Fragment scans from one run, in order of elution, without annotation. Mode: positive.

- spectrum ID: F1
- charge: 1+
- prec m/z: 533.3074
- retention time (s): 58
# peak_mz | Int.
403.2435 | 52
473.3813 | 36
475.1744 | 29
497.7563 | 18
498.4417 | 20
514.7892 | 19
515.4053 | 91
516.3547 | 83
521.8013 | 16
524.8502 | 100

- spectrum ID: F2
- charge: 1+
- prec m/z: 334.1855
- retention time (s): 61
# peak_mz | Int.
99.0434 | 18
113.0645 | 22
115.1304 | 27
149.1187 | 13
157.0159 | 13
167.1014 | 16
169.1346 | 19
171.1698 | 26
316.2545 | 48
317.2446 | 100

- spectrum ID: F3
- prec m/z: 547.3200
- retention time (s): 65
# peak_mz | Int.
343.2342 | 16
417.3000 | 56
427.2749 | 16
459.3225 | 22
487.2468 | 25
489.4268 | 22
503.3633 | 18
512.3225 | 29
529.2615 | 100
530.2731 | 85

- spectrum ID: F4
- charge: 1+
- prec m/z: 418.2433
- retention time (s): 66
# peak_mz | Int.
127.1347 | 11
342.2217 | 10
359.1952 | 28
361.2705 | 13
373.1683 | 18
375.3055 | 15
383.3292 | 10
384.2516 | 19
401.3178 | 100
402.3007 | 66

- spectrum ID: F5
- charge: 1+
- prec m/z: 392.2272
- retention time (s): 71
# peak_mz | Int.
97.0764 | 15
99.0762 | 22
113.0592 | 21
115.0685 | 11
127.1389 | 10
157.0993 | 25
332.2443 | 10
357.1978 | 26
374.2889 | 46
375.2065 | 100

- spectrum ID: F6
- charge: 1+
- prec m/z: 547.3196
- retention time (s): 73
# peak_mz | Int.
417.2517 | 45
449.1194 | 14
459.3059 | 15
470.3294 | 15
487.2130 | 19
489.3264 | 17
512.3281 | 26
529.2226 | 100
530.1883 | 65
536.3887 | 12

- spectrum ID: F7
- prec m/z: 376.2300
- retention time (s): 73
# peak_mz | Int.
99.0398 | 37
111.0696 | 7
113.1307 | 9
157.0456 | 48
169.1350 | 9
299.2438 | 10
340.3933 | 7
341.2068 | 34
358.1624 | 21
359.1829 | 100

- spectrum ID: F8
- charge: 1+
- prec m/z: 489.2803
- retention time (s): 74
# peak_mz | Int.
357.2193 | 14
359.2431 | 22
391.2963 | 11
401.1873 | 20
429.2366 | 19
445.3772 | 17
454.3342 | 20
471.2666 | 100
472.3609 | 85
480.8210 | 92

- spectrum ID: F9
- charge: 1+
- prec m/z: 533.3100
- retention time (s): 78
# peak_mz | Int.
403.2885 | 52
445.4044 | 20
473.2893 | 28
475.3562 | 31
489.1705 | 20
498.4008 | 53
515.2200 | 100
516.2753 | 73
524.8217 | 80
527.8398 | 16

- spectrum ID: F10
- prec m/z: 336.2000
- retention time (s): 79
# peak_mz | Int.
101.1392 | 8
115.1347 | 9
123.0943 | 9
222.1977 | 11
276.0467 | 13
278.2510 | 15
300.2013 | 8
301.2282 | 11
318.1830 | 100
319.1651 | 35

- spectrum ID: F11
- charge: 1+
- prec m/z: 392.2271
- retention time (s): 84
# peak_mz | Int.
99.0176 | 26
113.1362 | 25
115.1372 | 13
123.0250 | 12
127.1048 | 14
157.0683 | 31
329.1703 | 14
357.1611 | 36
374.3008 | 63
375.2038 | 100

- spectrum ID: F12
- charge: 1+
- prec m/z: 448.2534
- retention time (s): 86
# peak_mz | Int.
109.1485 | 13
113.0860 | 14
115.0986 | 14
123.1009 | 17
157.0746 | 19
169.1457 | 26
318.1763 | 34
413.2887 | 30
430.4167 | 33
431.2857 | 100

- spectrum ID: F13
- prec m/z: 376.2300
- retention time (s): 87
# peak_mz | Int.
99.0540 | 27
113.0297 | 9
115.0601 | 8
125.0780 | 5
157.0699 | 43
169.1071 | 7
299.2435 | 6
341.0902 | 33
358.3022 | 17
359.1620 | 100

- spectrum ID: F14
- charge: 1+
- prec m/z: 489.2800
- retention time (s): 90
# peak_mz | Int.
329.2674 | 12
359.3212 | 18
401.1623 | 12
429.2352 | 21
443.4040 | 12
453.4073 | 12
454.3266 | 18
471.3650 | 100
472.4216 | 83
480.8532 | 71

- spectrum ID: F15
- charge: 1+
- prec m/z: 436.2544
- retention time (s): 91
# peak_mz | Int.
97.1095 | 29
99.0367 | 45
113.0931 | 28
123.0699 | 26
157.1235 | 54
306.2885 | 20
376.1679 | 21
401.2892 | 40
418.3330 | 100
419.2342 | 94

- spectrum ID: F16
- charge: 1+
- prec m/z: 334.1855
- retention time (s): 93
# peak_mz | Int.
101.0290 | 29
109.1098 | 21
115.1099 | 20
157.1842 | 21
169.0286 | 23
171.1869 | 31
299.0938 | 27
316.1436 | 51
317.2171 | 100
334.1878 | 93

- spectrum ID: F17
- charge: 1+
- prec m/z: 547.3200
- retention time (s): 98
# peak_mz | Int.
417.2631 | 61
449.1384 | 26
459.3243 | 27
487.2353 | 42
489.3942 | 36
511.5183 | 27
512.3399 | 46
528.7769 | 37
529.4275 | 100
530.3798 | 99

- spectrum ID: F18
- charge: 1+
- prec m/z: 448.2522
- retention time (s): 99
# peak_mz | Int.
97.0313 | 14
113.1284 | 15
115.0386 | 17
123.1375 | 16
169.0982 | 31
318.2499 | 32
371.1702 | 15
413.2358 | 30
430.3757 | 30
431.2213 | 100

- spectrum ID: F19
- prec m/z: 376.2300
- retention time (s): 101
# peak_mz | Int.
97.1012 | 10
99.0238 | 36
113.1272 | 10
123.0654 | 6
157.0330 | 49
169.0806 | 9
299.1742 | 7
341.1414 | 34
358.3722 | 18
359.1716 | 100

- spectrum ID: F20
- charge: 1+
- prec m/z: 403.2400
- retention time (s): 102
# peak_mz | Int.
255.1092 | 16
283.1919 | 23
328.9923 | 28
343.2430 | 22
345.1932 | 16
357.2845 | 23
367.1125 | 15
368.2343 | 14
385.2478 | 100
386.1568 | 94

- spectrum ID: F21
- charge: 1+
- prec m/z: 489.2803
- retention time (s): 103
# peak_mz | Int.
359.2347 | 17
391.2778 | 9
401.1586 | 12
429.3537 | 14
431.2763 | 9
445.2663 | 10
454.3458 | 16
471.2453 | 100
472.2259 | 63
480.8339 | 62

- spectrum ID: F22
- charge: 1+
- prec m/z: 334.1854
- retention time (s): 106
# peak_mz | Int.
97.1002 | 39
101.0165 | 29
115.1441 | 18
149.1378 | 18
157.0268 | 30
169.0499 | 30
171.0971 | 30
299.2543 | 29
316.1564 | 51
317.1781 | 100

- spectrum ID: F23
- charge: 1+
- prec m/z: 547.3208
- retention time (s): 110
# peak_mz | Int.
417.2558 | 27
449.0074 | 11
459.2494 | 14
471.4052 | 9
487.1293 | 18
503.4009 | 9
512.3322 | 18
529.1838 | 61
530.2670 | 41
547.3229 | 100

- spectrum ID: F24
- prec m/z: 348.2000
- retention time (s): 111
# peak_mz | Int.
99.0829 | 8
113.1292 | 13
115.0633 | 7
123.0817 | 10
169.1087 | 9
285.1704 | 12
312.1550 | 8
313.2372 | 29
330.2517 | 44
331.1785 | 100

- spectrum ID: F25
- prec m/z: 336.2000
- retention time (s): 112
# peak_mz | Int.
111.1071 | 7
123.1033 | 8
131.1364 | 8
218.1233 | 7
222.1447 | 11
276.2527 | 12
278.2567 | 7
301.1711 | 10
318.2012 | 100
319.2428 | 40

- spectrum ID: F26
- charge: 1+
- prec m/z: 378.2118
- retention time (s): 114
# peak_mz | Int.
97.0973 | 64
99.0709 | 88
111.1310 | 43
113.1463 | 49
115.0652 | 56
123.0189 | 50
141.0485 | 42
157.0623 | 47
360.2872 | 100
361.2589 | 93

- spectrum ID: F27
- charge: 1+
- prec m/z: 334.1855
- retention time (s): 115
# peak_mz | Int.
97.0827 | 35
101.0546 | 39
109.1016 | 25
113.0729 | 31
115.1172 | 38
149.0625 | 19
169.1870 | 28
171.0570 | 43
316.1689 | 47
317.2264 | 100

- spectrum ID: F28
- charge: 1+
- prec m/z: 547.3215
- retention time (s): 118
# peak_mz | Int.
341.2140 | 9
417.2260 | 29
459.1835 | 10
487.2912 | 16
489.2129 | 14
512.2141 | 26
528.7200 | 12
529.3833 | 61
530.2274 | 51
547.3199 | 100

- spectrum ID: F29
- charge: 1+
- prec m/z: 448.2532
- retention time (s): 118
# peak_mz | Int.
97.0513 | 16
99.0646 | 17
113.0788 | 13
123.1573 | 16
169.0226 | 29
318.2319 | 31
371.1603 | 14
413.2321 | 32
430.4113 | 36
431.2213 | 100

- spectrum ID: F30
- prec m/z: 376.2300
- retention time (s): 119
# peak_mz | Int.
97.0606 | 16
99.0468 | 36
113.0441 | 12
157.0297 | 62
169.1968 | 7
299.1196 | 7
316.2875 | 7
341.1711 | 42
358.3664 | 24
359.1686 | 100

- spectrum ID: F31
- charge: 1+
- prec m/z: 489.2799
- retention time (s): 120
# peak_mz | Int.
319.1571 | 9
359.2677 | 14
401.2619 | 16
429.2960 | 16
431.2595 | 17
445.2053 | 9
454.3292 | 14
471.1908 | 100
472.2795 | 70
480.8289 | 70

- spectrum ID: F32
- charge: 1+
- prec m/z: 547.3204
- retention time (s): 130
# peak_mz | Int.
417.3885 | 32
427.2159 | 19
449.0651 | 19
487.2400 | 20
503.4124 | 17
511.4157 | 15
512.3856 | 37
529.2596 | 100
530.3273 | 71
538.6276 | 44

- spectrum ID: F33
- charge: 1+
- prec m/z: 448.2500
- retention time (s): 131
# peak_mz | Int.
97.1288 | 12
99.0350 | 14
115.0470 | 14
157.0860 | 18
169.0987 | 24
318.1578 | 30
371.1561 | 16
413.1852 | 30
430.4061 | 35
431.2118 | 100

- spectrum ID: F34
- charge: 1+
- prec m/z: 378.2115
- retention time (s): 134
# peak_mz | Int.
98.9845 | 89
111.0788 | 40
115.1086 | 74
123.1126 | 44
141.1003 | 40
157.0517 | 65
248.1551 | 44
360.3555 | 100
361.1906 | 97
369.1926 | 50

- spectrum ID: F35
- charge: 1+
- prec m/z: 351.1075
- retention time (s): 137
# peak_mz | Int.
109.1006 | 47
123.0412 | 46
123.0806 | 100
137.0963 | 57
171.1194 | 44
263.1275 | 40
293.1349 | 46
333.1723 | 61
333.2029 | 88
333.2440 | 67

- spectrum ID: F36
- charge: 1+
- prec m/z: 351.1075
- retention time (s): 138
# peak_mz | Int.
193.2012 | 7
289.1976 | 9
291.2353 | 15
293.2400 | 17
305.3424 | 15
307.1033 | 6
309.1786 | 8
315.1584 | 12
333.1800 | 100
334.2369 | 8

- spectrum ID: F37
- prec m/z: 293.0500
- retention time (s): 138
# peak_mz | Int.
97.0046 | 54
101.0594 | 12
117.0099 | 6
119.0701 | 21
149.0362 | 14
165.0310 | 6
167.0467 | 23
197.0573 | 93
215.0677 | 100
243.0181 | 29

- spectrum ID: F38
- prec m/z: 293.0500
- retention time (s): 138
# peak_mz | Int.
167.1086 | 1
197.1065 | 43
215.1070 | 98
229.1090 | 2
243.0454 | 17
261.0462 | 100
275.0508 | 64

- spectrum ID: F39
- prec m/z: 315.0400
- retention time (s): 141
# peak_mz | Int.
118.9867 | 2
189.0287 | 2
219.0391 | 5
255.1126 | 2
283.0106 | 11
285.0864 | 1
287.1386 | 1
297.1232 | 1
300.1105 | 2
315.0366 | 100

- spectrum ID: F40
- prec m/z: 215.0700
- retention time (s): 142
# peak_mz | Int.
97.0046 | 100
101.0594 | 25
119.0701 | 40
137.0807 | 9
165.0307 | 7
173.0960 | 1
187.1108 | 2
215.0695 | 15

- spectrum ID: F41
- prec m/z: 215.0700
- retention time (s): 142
# peak_mz | Int.
71.0615 | 7
83.0878 | 21
97.0289 | 11
101.0770 | 26
119.0284 | 100
137.0605 | 4
165.0197 | 11
183.1402 | 4
185.1051 | 3
197.0869 | 6

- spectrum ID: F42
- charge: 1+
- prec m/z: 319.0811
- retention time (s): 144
# peak_mz | Int.
157.1558 | 19
177.2226 | 12
185.1957 | 9
261.1202 | 12
273.1381 | 11
277.2108 | 14
283.3398 | 15
291.2827 | 13
301.2303 | 100
302.1469 | 78

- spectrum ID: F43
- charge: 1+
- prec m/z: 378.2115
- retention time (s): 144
# peak_mz | Int.
97.0922 | 46
99.0520 | 83
113.0773 | 35
115.0744 | 59
123.1035 | 37
157.1259 | 43
248.1894 | 29
261.1080 | 41
360.2258 | 100
361.1904 | 84

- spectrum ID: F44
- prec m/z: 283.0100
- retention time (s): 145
# peak_mz | Int.
89.0824 | 53
133.0411 | 96
177.1180 | 100
195.1419 | 23
221.1165 | 12
237.1393 | 18
239.2179 | 16
241.1779 | 11
247.0959 | 11
265.1645 | 81

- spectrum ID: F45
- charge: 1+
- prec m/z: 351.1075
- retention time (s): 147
# peak_mz | Int.
123.1586 | 15
168.8863 | 12
251.2642 | 15
291.3195 | 12
293.3389 | 16
305.2824 | 33
309.1352 | 12
315.3680 | 27
332.6966 | 13
333.3372 | 100

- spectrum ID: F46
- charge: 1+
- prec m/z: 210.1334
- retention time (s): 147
# peak_mz | Int.
106.1099 | 83
118.0909 | 30
151.1778 | 2
164.1223 | 2
168.1821 | 1
174.0265 | 4
191.1429 | 18
192.1100 | 100
193.1557 | 25
210.1311 | 18

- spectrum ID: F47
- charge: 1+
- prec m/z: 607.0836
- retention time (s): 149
# peak_mz | Int.
315.0583 | 100
477.3145 | 3
519.3109 | 1
547.3857 | 2
549.3756 | 1
571.4537 | 2
588.3766 | 2
589.4611 | 10
590.4294 | 3
598.2006 | 3

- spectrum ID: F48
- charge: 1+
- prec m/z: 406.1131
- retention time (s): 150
# peak_mz | Int.
114.0528 | 100
123.1102 | 1
291.1548 | 2
293.0151 | 18
349.1973 | 1
371.1768 | 2
374.1648 | 4
387.3015 | 6
388.3059 | 6
389.1776 | 7

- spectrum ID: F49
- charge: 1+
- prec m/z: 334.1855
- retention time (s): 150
# peak_mz | Int.
99.0860 | 21
113.1468 | 15
149.1089 | 16
157.1477 | 17
167.1613 | 15
169.1021 | 22
171.1247 | 31
302.2563 | 19
316.2687 | 59
317.2661 | 100

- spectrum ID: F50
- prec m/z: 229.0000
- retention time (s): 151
# peak_mz | Int.
83.0161 | 3
99.0337 | 1
116.9885 | 15
135.0056 | 1
147.0072 | 38
165.0515 | 100
169.1378 | 2
183.1101 | 2
198.9363 | 8
211.0577 | 10

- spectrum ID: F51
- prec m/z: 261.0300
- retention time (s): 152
# peak_mz | Int.
165.0974 | 3
183.0748 | 94
229.0004 | 100
243.1771 | 3

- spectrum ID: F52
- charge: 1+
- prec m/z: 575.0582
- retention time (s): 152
# peak_mz | Int.
255.2101 | 2
283.0237 | 91
315.0564 | 100
329.1855 | 1
445.3548 | 2
475.2599 | 1
515.3160 | 2
539.3352 | 1
557.4019 | 3
558.3898 | 1

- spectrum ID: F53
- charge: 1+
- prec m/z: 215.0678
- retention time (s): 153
# peak_mz | Int.
71.0688 | 6
83.0913 | 19
97.0166 | 10
101.0510 | 22
119.0795 | 100
137.0350 | 3
164.9949 | 10
183.1592 | 3
185.1054 | 2
197.0685 | 4

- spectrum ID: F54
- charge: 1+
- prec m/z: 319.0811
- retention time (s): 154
# peak_mz | Int.
191.1976 | 23
231.2051 | 32
259.1678 | 100
273.2925 | 20
275.1932 | 18
277.3100 | 19
283.2979 | 20
287.1787 | 20
301.2320 | 100
302.2026 | 68

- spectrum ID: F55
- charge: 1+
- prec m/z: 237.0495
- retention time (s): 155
# peak_mz | Int.
109.0607 | 10
119.0488 | 8
123.1594 | 13
137.0715 | 7
177.2148 | 21
179.0786 | 24
191.2294 | 11
205.0413 | 46
209.1602 | 8
219.1349 | 100

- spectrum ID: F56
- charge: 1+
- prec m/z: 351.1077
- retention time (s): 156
# peak_mz | Int.
104.9919 | 35
123.0414 | 100
186.9116 | 38
186.9946 | 44
237.1098 | 78
263.1249 | 20
269.0708 | 19
291.1203 | 28
291.1559 | 37
293.1359 | 21

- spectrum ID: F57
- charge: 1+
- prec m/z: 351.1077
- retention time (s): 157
# peak_mz | Int.
123.1212 | 44
193.1160 | 24
235.0926 | 22
237.1076 | 49
251.3110 | 23
263.0499 | 38
269.0629 | 77
291.1853 | 100
293.1716 | 39
333.1167 | 92

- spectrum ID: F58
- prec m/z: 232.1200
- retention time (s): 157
# peak_mz | Int.
96.0361 | 18
97.1316 | 12
133.0406 | 6
171.1647 | 7
173.1148 | 6
186.2211 | 8
187.2318 | 10
213.0602 | 9
214.0576 | 100
215.0950 | 82

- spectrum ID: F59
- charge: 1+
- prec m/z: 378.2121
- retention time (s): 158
# peak_mz | Int.
97.1130 | 43
99.0958 | 80
111.1399 | 40
113.0764 | 46
115.0433 | 85
141.0618 | 62
157.0895 | 62
289.2648 | 44
360.2637 | 100
361.1864 | 99

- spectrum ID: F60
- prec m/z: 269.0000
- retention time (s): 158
# peak_mz | Int.
104.9920 | 100
123.0415 | 1
181.0833 | 2
186.9119 | 8
186.9952 | 30
210.0523 | 1

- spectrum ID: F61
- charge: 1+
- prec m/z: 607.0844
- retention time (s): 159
# peak_mz | Int.
123.0413 | 26
128.9535 | 100
193.0837 | 19
209.0781 | 14
292.9599 | 28
293.1345 | 13
307.1506 | 13
309.1197 | 34
310.1238 | 23
321.1217 | 18

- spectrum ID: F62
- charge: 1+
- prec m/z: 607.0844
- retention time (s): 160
# peak_mz | Int.
315.0670 | 100
363.3040 | 5
443.1654 | 4
477.2406 | 7
493.3159 | 5
525.2085 | 16
547.1957 | 14
549.2753 | 4
563.1979 | 4
589.4637 | 11

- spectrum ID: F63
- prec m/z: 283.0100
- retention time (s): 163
# peak_mz | Int.
123.1299 | 29
133.0821 | 67
177.1200 | 77
195.1191 | 40
209.1281 | 46
225.1801 | 19
237.1990 | 20
239.1675 | 22
247.2225 | 22
265.1804 | 100

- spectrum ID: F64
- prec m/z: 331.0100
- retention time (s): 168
# peak_mz | Int.
203.1385 | 33
249.0952 | 26
253.0601 | 45
271.1385 | 32
273.0398 | 15
285.1566 | 21
299.0576 | 32
312.1640 | 10
313.1430 | 100
314.1178 | 17

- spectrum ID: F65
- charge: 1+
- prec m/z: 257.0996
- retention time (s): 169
# peak_mz | Int.
159.0804 | 2
257.0992 | 100

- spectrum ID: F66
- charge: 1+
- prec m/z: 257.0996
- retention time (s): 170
# peak_mz | Int.
159.1826 | 100
167.1196 | 12
169.1473 | 11
175.0519 | 15
183.1388 | 9
211.1987 | 20
221.1938 | 8
225.2315 | 8
239.0684 | 73
240.1660 | 18

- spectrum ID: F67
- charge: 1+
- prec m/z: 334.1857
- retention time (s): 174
# peak_mz | Int.
97.0441 | 28
99.0596 | 20
101.0502 | 25
113.1001 | 20
115.1090 | 20
149.1203 | 17
167.0863 | 16
171.1469 | 27
316.2053 | 44
317.1320 | 100

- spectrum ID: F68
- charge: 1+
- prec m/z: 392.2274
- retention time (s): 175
# peak_mz | Int.
97.0715 | 12
99.1255 | 24
113.0179 | 22
115.1154 | 12
157.0266 | 21
329.2112 | 11
357.1893 | 26
374.2071 | 54
375.1953 | 100
392.2234 | 86

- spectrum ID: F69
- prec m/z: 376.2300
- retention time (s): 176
# peak_mz | Int.
97.0767 | 12
99.0532 | 39
111.0420 | 7
113.1165 | 9
115.1357 | 9
157.0510 | 58
169.1845 | 7
299.1425 | 9
341.1157 | 45
359.2191 | 100

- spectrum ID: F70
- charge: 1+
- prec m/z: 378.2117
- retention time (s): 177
# peak_mz | Int.
98.9912 | 52
111.1105 | 23
113.0346 | 41
115.0605 | 47
141.1233 | 27
157.1113 | 32
248.1100 | 43
343.1667 | 31
360.3054 | 72
361.1750 | 100

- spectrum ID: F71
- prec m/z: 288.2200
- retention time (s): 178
# peak_mz | Int.
85.0891 | 22
106.0954 | 18
123.1319 | 5
227.2632 | 4
229.1352 | 100
252.2897 | 3
253.2384 | 5
257.0872 | 5
270.3082 | 57
271.1695 | 41

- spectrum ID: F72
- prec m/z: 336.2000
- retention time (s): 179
# peak_mz | Int.
97.0640 | 40
99.0429 | 41
123.0796 | 36
137.0969 | 25
154.9574 | 22
164.1065 | 30
222.1484 | 51
277.1420 | 33
318.1557 | 27
318.2098 | 100

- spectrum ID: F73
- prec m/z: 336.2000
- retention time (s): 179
# peak_mz | Int.
97.0972 | 14
115.1308 | 12
123.1127 | 13
222.1111 | 14
276.2852 | 18
278.1855 | 12
290.2815 | 15
300.1761 | 14
318.2581 | 100
319.2246 | 63

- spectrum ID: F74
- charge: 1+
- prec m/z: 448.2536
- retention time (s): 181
# peak_mz | Int.
99.0206 | 13
109.1391 | 12
115.1140 | 14
123.0865 | 13
156.9998 | 13
169.0510 | 26
318.1404 | 28
413.1722 | 36
430.2591 | 35
431.2651 | 100

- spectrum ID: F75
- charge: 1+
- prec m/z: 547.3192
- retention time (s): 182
# peak_mz | Int.
417.2390 | 25
449.2141 | 12
459.3091 | 20
487.2677 | 20
489.2837 | 17
503.3441 | 15
512.3768 | 27
528.7551 | 15
529.3597 | 100
530.2853 | 87

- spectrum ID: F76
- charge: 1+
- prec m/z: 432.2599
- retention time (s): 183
# peak_mz | Int.
303.2755 | 10
321.0311 | 10
345.0418 | 10
373.2046 | 22
377.2295 | 19
387.2897 | 10
397.3282 | 10
398.2391 | 15
415.3528 | 81
416.2715 | 100

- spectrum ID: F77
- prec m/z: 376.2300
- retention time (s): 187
# peak_mz | Int.
97.0574 | 13
99.0556 | 35
113.0971 | 10
115.1367 | 7
157.0880 | 54
169.1065 | 7
299.2170 | 7
341.1051 | 39
358.3568 | 25
359.2139 | 100

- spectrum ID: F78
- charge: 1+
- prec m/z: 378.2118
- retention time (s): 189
# peak_mz | Int.
99.1127 | 64
111.1320 | 40
113.0982 | 41
115.0635 | 52
123.1380 | 35
141.1424 | 29
157.0800 | 35
343.1692 | 36
360.2979 | 80
361.2051 | 100

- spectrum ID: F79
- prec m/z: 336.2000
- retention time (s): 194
# peak_mz | Int.
97.0346 | 14
101.0560 | 12
115.0839 | 12
123.1397 | 12
276.1726 | 16
277.2055 | 31
278.2285 | 11
300.2673 | 11
318.2432 | 100
319.1618 | 48

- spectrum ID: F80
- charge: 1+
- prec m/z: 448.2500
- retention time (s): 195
# peak_mz | Int.
97.0436 | 14
99.0448 | 13
113.1422 | 12
123.0136 | 12
157.0636 | 14
169.1234 | 23
318.1143 | 38
413.2186 | 32
430.3185 | 35
431.3013 | 100

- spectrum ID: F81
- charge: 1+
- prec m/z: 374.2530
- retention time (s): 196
# peak_mz | Int.
113.0595 | 34
146.1174 | 73
374.2531 | 100

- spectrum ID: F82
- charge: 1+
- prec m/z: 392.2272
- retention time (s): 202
# peak_mz | Int.
97.0801 | 12
99.0474 | 24
113.0752 | 21
115.1183 | 10
123.0892 | 11
127.0732 | 9
157.1195 | 18
357.2059 | 25
374.3252 | 46
375.2090 | 100

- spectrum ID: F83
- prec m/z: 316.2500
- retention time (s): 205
# peak_mz | Int.
85.0761 | 20
144.1448 | 1
155.1910 | 8
239.1937 | 1
257.1944 | 100
299.2018 | 6

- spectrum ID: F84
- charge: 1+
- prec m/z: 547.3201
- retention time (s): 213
# peak_mz | Int.
417.2450 | 40
459.3777 | 16
487.2990 | 21
489.2841 | 14
503.2930 | 10
511.0441 | 10
512.2314 | 21
529.2366 | 100
530.2859 | 78
538.7081 | 11

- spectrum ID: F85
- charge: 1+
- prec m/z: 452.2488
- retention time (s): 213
# peak_mz | Int.
165.0311 | 14
331.1302 | 26
332.1334 | 100
340.0426 | 9
377.0921 | 11
378.0945 | 45
388.1962 | 77
395.1011 | 27
396.1047 | 90
434.1566 | 71

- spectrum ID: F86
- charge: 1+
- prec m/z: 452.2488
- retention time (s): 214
# peak_mz | Int.
99.0096 | 10
113.0293 | 11
123.0302 | 9
388.2067 | 59
392.1877 | 10
395.0765 | 30
396.0900 | 100
433.4090 | 16
434.2255 | 84
435.2413 | 16

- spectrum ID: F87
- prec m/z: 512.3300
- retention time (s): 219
# peak_mz | Int.
104.1068 | 42
184.0732 | 100
258.1098 | 2
311.2576 | 1
494.3237 | 16
512.3337 | 87

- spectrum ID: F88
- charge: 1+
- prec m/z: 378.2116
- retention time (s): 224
# peak_mz | Int.
97.1113 | 53
99.0771 | 71
113.0521 | 74
115.0357 | 65
123.1446 | 43
157.1189 | 49
248.2585 | 35
343.2638 | 34
360.1392 | 80
361.2504 | 100

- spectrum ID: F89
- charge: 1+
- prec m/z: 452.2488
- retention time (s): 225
# peak_mz | Int.
165.0309 | 14
331.1295 | 27
332.1334 | 100
370.1851 | 10
377.0907 | 12
378.0942 | 44
388.1958 | 74
395.1015 | 29
396.1046 | 100
434.1564 | 71

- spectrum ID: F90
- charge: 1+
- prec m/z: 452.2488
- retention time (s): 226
# peak_mz | Int.
99.1116 | 9
113.0477 | 10
388.1949 | 69
392.2783 | 9
394.3861 | 8
395.1160 | 28
396.0879 | 91
433.2967 | 13
434.2180 | 100
435.1817 | 28

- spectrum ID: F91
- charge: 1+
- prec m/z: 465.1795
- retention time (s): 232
# peak_mz | Int.
331.1421 | 3
377.1808 | 3
387.2386 | 63
405.3710 | 2
409.1291 | 37
433.1824 | 100
433.9813 | 1
446.4983 | 1
447.3308 | 5
448.1362 | 1

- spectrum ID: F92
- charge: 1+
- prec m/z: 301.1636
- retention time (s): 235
# peak_mz | Int.
240.2493 | 25
241.2154 | 11
243.0402 | 9
255.2662 | 13
257.1956 | 9
259.2751 | 10
273.2026 | 12
283.1560 | 76
284.1107 | 21
301.1665 | 100

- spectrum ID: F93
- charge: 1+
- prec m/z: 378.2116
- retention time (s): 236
# peak_mz | Int.
98.9952 | 80
111.1149 | 46
113.0107 | 60
115.0217 | 62
123.0696 | 40
141.0074 | 43
157.0825 | 54
248.0803 | 55
360.2546 | 100
361.1700 | 97

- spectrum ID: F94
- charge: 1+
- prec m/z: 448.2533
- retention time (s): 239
# peak_mz | Int.
113.0134 | 17
115.0480 | 16
157.0531 | 15
169.0357 | 27
318.1806 | 38
392.1018 | 17
413.0522 | 36
429.4040 | 18
430.3663 | 39
431.2333 | 100

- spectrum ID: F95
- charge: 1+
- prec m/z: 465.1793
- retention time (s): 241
# peak_mz | Int.
331.1234 | 4
369.1803 | 1
377.1028 | 2
387.1904 | 63
387.8185 | 1
409.0948 | 33
409.8690 | 1
433.1592 | 100
433.7621 | 3
447.3002 | 3

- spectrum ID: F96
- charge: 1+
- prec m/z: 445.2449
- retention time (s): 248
# peak_mz | Int.
313.0356 | 18
385.2965 | 21
387.2677 | 14
399.3280 | 15
409.2298 | 21
410.3337 | 11
427.3358 | 100
428.2366 | 55
429.1605 | 33
436.8646 | 48

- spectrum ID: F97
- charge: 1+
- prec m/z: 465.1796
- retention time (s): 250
# peak_mz | Int.
331.1428 | 4
369.2384 | 1
377.0730 | 3
387.1788 | 64
409.0988 | 40
433.1576 | 100
447.2758 | 2

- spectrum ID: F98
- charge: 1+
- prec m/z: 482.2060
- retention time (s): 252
# peak_mz | Int.
237.2276 | 5
352.3328 | 5
421.2913 | 8
422.2663 | 7
424.3054 | 6
447.2916 | 5
463.4650 | 19
464.3567 | 31
465.2433 | 100
473.9636 | 5

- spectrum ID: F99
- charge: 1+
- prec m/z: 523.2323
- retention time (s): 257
# peak_mz | Int.
309.2409 | 6
351.3877 | 5
393.3099 | 7
407.3107 | 6
409.1930 | 6
435.1999 | 5
463.3233 | 9
465.2378 | 100
504.4762 | 10
505.4377 | 24

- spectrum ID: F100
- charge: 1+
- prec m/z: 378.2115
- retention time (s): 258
# peak_mz | Int.
97.0462 | 47
99.0504 | 60
113.0253 | 55
115.1237 | 54
123.1138 | 38
157.0878 | 50
248.1205 | 51
322.0292 | 75
360.2393 | 65
361.1871 | 100

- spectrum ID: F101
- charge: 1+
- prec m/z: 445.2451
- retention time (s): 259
# peak_mz | Int.
313.2217 | 13
357.3519 | 11
385.2091 | 20
387.3314 | 15
399.3681 | 12
409.4308 | 13
427.3518 | 100
428.3140 | 64
429.1740 | 40
436.8374 | 22

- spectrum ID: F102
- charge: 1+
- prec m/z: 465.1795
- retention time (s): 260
# peak_mz | Int.
331.1725 | 4
377.1242 | 3
387.2031 | 63
387.8550 | 2
409.1606 | 48
433.1674 | 100
433.8584 | 3

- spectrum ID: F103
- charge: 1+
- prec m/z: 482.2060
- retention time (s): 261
# peak_mz | Int.
195.1980 | 1
237.1295 | 2
351.2569 | 2
383.8480 | 1
395.2116 | 1
421.3501 | 2
422.3539 | 2
463.3213 | 2
465.0627 | 100
474.0667 | 2

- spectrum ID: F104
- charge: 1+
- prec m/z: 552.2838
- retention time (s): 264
# peak_mz | Int.
421.3481 | 5
422.3648 | 4
465.1758 | 100
491.3961 | 5
492.2855 | 5
493.2130 | 4
517.3177 | 4
533.4468 | 7
534.4048 | 16
535.3251 | 7

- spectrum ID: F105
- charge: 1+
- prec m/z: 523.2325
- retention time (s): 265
# peak_mz | Int.
209.0603 | 2
293.1784 | 3
361.4363 | 2
423.3462 | 2
435.4470 | 4
463.3122 | 4
464.6552 | 8
465.2969 | 100
505.3924 | 11
506.4199 | 3

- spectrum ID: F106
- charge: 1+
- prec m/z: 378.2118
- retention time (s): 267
# peak_mz | Int.
97.0732 | 40
99.0535 | 48
113.1324 | 28
115.0749 | 51
157.1516 | 29
248.1292 | 40
321.0460 | 53
322.0596 | 100
360.3142 | 57
361.2436 | 60

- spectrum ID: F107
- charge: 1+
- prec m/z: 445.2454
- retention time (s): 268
# peak_mz | Int.
313.0419 | 13
385.2675 | 12
387.3282 | 14
399.1689 | 7
401.3256 | 13
409.3108 | 19
427.3662 | 100
428.3191 | 46
429.1707 | 24
436.7962 | 16

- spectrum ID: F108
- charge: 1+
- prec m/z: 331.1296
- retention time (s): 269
# peak_mz | Int.
83.0499 | 10
175.0046 | 65
181.0157 | 7
227.0437 | 9
231.0379 | 40
271.2269 | 1
275.0412 | 100
301.0666 | 2
313.1925 | 10
314.1594 | 2

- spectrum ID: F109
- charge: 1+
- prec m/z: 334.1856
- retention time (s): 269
# peak_mz | Int.
97.1359 | 21
101.1206 | 24
109.1072 | 17
113.0198 | 18
115.0908 | 23
149.1491 | 18
169.1443 | 22
171.1108 | 27
316.0858 | 53
317.1100 | 100

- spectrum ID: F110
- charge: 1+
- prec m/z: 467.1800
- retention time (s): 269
# peak_mz | Int.
331.1314 | 13
332.1343 | 26
333.1358 | 71
371.1884 | 14
378.0949 | 10
379.0966 | 28
389.1992 | 54
411.1215 | 12
435.1593 | 100
467.1848 | 39

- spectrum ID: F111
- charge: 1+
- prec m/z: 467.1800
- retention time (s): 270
# peak_mz | Int.
332.1900 | 3
387.3138 | 10
388.2615 | 64
389.2487 | 36
409.2231 | 5
410.1742 | 22
411.1639 | 12
433.2644 | 10
434.2323 | 100
435.1925 | 61

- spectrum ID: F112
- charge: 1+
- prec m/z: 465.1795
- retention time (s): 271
# peak_mz | Int.
331.1480 | 4
377.1057 | 2
387.2105 | 64
409.1121 | 22
433.1842 | 100

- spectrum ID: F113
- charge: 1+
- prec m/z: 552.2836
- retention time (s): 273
# peak_mz | Int.
377.2342 | 2
465.1921 | 100
466.1922 | 2
477.2948 | 2
491.2823 | 3
493.4212 | 3
517.4501 | 3
533.4745 | 3
534.3791 | 10
535.3682 | 9

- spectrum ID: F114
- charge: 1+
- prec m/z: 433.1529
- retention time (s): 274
# peak_mz | Int.
147.0239 | 3
321.0664 | 25
347.1462 | 6
377.1121 | 100
387.2384 | 9
388.2350 | 6
396.3907 | 1
403.1724 | 1
415.2883 | 4
416.2801 | 2

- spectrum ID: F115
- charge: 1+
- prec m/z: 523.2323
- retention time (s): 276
# peak_mz | Int.
279.0981 | 3
305.3238 | 3
351.2578 | 4
365.1260 | 6
377.3376 | 3
423.2892 | 3
463.3741 | 8
465.2769 | 100
487.3889 | 4
495.4228 | 5

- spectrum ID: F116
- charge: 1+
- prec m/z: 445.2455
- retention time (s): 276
# peak_mz | Int.
100.1181 | 16
368.8911 | 14
372.1945 | 16
387.1882 | 17
399.2840 | 18
426.7817 | 28
427.4672 | 100
428.3320 | 75
429.2830 | 43
436.7455 | 23

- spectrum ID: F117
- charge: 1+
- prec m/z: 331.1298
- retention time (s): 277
# peak_mz | Int.
83.0756 | 9
101.1401 | 5
175.0263 | 68
181.0954 | 6
227.0230 | 10
231.0545 | 39
271.2438 | 1
275.0641 | 100
301.1981 | 2
313.1719 | 5

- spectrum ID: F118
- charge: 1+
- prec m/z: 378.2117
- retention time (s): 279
# peak_mz | Int.
97.1138 | 36
99.0440 | 67
113.0289 | 48
115.0163 | 46
123.1060 | 30
141.1534 | 35
157.1368 | 44
248.1372 | 44
360.1681 | 80
361.1835 | 100

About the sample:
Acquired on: LTQ Velos ETD
Preparation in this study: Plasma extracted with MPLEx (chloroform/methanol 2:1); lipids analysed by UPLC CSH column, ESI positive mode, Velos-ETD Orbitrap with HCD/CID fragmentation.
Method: LC-MS/MS lipidomics, positive mode
Run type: pooled QC
Dataset: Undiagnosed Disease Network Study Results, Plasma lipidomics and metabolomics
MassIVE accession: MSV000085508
